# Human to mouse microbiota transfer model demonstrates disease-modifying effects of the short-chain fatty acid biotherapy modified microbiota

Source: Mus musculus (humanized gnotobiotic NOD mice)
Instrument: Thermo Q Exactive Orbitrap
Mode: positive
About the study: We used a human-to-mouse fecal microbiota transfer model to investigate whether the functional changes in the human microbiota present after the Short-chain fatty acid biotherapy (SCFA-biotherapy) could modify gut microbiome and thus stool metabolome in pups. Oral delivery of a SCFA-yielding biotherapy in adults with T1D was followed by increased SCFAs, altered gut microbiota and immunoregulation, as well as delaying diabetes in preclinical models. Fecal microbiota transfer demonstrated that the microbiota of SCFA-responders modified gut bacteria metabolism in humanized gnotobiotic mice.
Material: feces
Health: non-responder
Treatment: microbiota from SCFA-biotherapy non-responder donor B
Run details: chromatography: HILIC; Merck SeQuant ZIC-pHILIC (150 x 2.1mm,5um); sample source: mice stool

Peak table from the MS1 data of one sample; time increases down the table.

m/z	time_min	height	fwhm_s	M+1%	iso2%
231.1067	11.29	1.3e6	37	-	-
256.1300	11.31	3.8e6	35	-	-
291.1073	11.31	1.7e6	24	-	-
390.1370	11.31	1.3e6	20	-	-
284.1493	11.31	1.2e6	51	-	-
428.1756	11.31	1.2e6	13	-	-
328.1878	11.31	1.1e6	16	-	-
194.1181	11.32	4.6e6	16	14	-
333.1549	11.32	2.6e6	17	-	-
359.2405	11.32	2.4e6	26	-	-
321.1450	11.32	1.9e6	20	-	-
343.1987	11.32	1.6e6	21	-	-
430.1573	11.32	1.4e6	28	-	-
119.0554	11.32	1.1e6	14	-	-
271.1288	11.34	3.3e6	34	-	-
367.1496	11.34	2.4e6	62	-	-
401.1917	11.34	2.1e6	34	-	-
335.1608	11.34	1.4e6	16	-	-
261.1574	11.34	1.1e6	24	-	-
344.1695	11.35	2.8e6	35	-	-
264.0867	11.35	2.5e6	16	-	-
261.1168	11.35	2.3e6	15	-	-
331.1001	11.35	2.2e6	54	-	-
205.0902	11.35	1.1e6	17	-	-
246.0975	11.37	4.9e6	72	-	-
216.0984	11.37	4.8e6	38	-	-
294.1816	11.37	3.3e6	15	-	-
296.0744	11.37	3.0e6	14	-	-
182.0931	11.37	2.4e6	15	-	-
243.0980	11.37	2.4e6	34	-	-
245.1613	11.37	2.1e6	16	-	-
369.1648	11.37	1.8e6	36	-	-
336.1924	11.37	1.8e6	26	-	-
375.1883	11.37	1.7e6	21	-	-
392.1548	11.37	1.2e6	67	-	-
357.1645	11.38	5.1e6	26	-	-
380.1559	11.38	3.6e6	29	-	-
198.0878	11.38	2.2e6	15	-	-
104.0530	11.38	1.8e6	14	-	-
156.0725	11.40	5.3e6	14	-	-
277.1182	11.40	4.5e6	16	-	-
356.7090	11.40	2.7e6	18	38	-
273.1568	11.40	2.0e6	17	-	-
352.1597	11.40	1.4e6	28	-	-
352.1868	11.40	1.2e6	36	-	-
251.1397	11.41	2.5e6	18	-	-
314.1728	11.41	2.2e6	14	-	-
361.2448	11.41	1.6e6	28	-	-
171.0656	11.41	1.4e6	42	-	-
375.2240	11.41	1.4e6	21	-	-
391.1887	11.43	2.8e6	21	-	-
344.0925	11.43	1.8e6	20	-	-
279.1277	11.43	1.4e6	15	-	-
244.1183	11.44	3.1e6	38	-	-
173.0674	11.44	2.2e6	14	-	-
370.1490	11.44	1.1e6	12	-	-
283.1287	11.46	4.0e6	24	-	-
328.1707	11.46	2.5e6	23	-	-
111.0554	11.46	2.3e6	13	-	-
303.1383	11.46	2.1e6	30	-	-
331.2347	11.47	3.6e6	37	-	-
186.0879	11.47	2.5e6	19	-	-
182.1025	11.47	1.7e6	15	-	-
185.0428	11.47	1.1e6	22	-	-
410.1309	11.49	3.4e6	17	-	-
231.1342	11.49	1.6e6	19	-	-
188.0561	11.49	1.5e6	19	-	-
195.0495	11.49	1.4e6	15	-	-
241.0821	11.49	1.4e6	26	-	-
210.1129	11.49	1.3e6	17	-	-
351.1307	11.49	1.1e6	11	-	-
431.1762	11.49	1.1e6	16	-	-
336.1665	11.49	1.0e6	17	-	-
434.1657	11.50	4.0e6	61	-	-
297.1057	11.50	3.9e6	64	-	-
249.1241	11.50	2.4e6	16	-	-
180.0774	11.50	1.8e6	14	-	-
272.1242	11.50	1.2e6	19	-	-
188.0712	11.52	4.2e6	18	-	-
277.1390	11.52	3.1e6	29	-	-
240.0982	11.52	2.7e6	18	-	-
382.1624	11.52	1.9e6	25	-	-
285.1573	11.52	1.9e6	16	-	-
317.1345	11.52	1.7e6	40	-	-
224.0923	11.53	4.8e6	23	20	-
234.0978	11.53	4.7e6	85	-	-
371.1596	11.53	2.6e6	19	-	-
275.0741	11.53	1.2e6	30	-	-
372.1645	11.53	1.1e6	24	-	-
423.1758	11.53	1.1e6	26	-	-
315.0887	11.55	3.0e6	50	-	-
219.0867	11.55	2.8e6	27	-	-
315.1180	11.55	2.6e6	19	-	-
286.1419	11.55	2.6e6	18	-	-
362.1441	11.55	2.0e6	41	-	-
331.1294	11.55	1.6e6	32	-	-
365.1350	11.55	1.3e6	16	-	-
456.1487	11.55	1.3e6	58	-	-
262.0928	11.56	1.4e6	26	-	-
433.1824	11.56	1.3e6	32	-	-
